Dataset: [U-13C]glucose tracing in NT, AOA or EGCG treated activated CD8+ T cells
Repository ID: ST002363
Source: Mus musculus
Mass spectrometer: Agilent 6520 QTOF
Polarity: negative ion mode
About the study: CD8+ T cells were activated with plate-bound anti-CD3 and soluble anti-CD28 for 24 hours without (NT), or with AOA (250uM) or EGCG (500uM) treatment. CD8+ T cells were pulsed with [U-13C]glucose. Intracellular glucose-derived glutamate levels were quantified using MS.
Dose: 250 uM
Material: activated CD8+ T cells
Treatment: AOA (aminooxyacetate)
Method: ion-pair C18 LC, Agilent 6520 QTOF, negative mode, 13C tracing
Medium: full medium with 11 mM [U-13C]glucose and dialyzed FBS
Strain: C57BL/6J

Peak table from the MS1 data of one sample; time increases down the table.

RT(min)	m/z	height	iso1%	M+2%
3.02	168.993	1.2e3	-	-
3.02	159.006	1.1e3	-	-
3.02	333.006	1.7e3	-	-
3.02	349.007	1.4e3	-	-
3.02	223.007	1.3e3	-	-
3.02	445.009	1.2e3	-	-
3.02	268.997	2.3e3	-	-
3.02	218.992	2.1e3	-	-
3.02	267.109	1.6e3	-	-
3.02	413.009	1.4e3	-	-
3.03	455.007	1.7e3	18	-
3.03	262.997	1.5e3	-	-
3.03	244.994	3.0e3	-	-
3.03	425.000	1.3e3	-	-
3.04	360.998	2.5e3	-	-
3.04	313.000	1.6e3	-	-
3.04	230.998	1.5e3	-	-
3.04	371.010	1.4e3	-	-
3.04	236.994	1.3e3	-	-
3.04	345.129	1.6e3	-	-
3.04	192.996	1.4e3	-	-
3.04	483.012	1.4e3	-	-
3.05	375.004	2.0e3	-	-
3.05	433.013	1.3e3	-	-
3.05	162.994	2.1e3	-	-
3.05	405.005	1.8e3	-	-
3.05	401.009	1.6e3	-	-
3.05	274.998	1.5e3	-	-
3.05	411.003	1.5e3	-	-
3.05	265.000	1.8e3	-	-
3.05	321.003	1.8e3	-	-
3.05	353.011	1.5e3	-	-
3.05	445.003	1.3e3	-	-
3.05	210.998	1.2e3	-	-
3.06	223.012	1.6e3	-	-
3.06	469.012	1.5e3	-	-
3.06	481.008	1.2e3	-	-
3.06	475.007	1.1e3	-	-
3.06	409.001	1.5e3	-	-
3.07	343.003	2.9e3	-	-
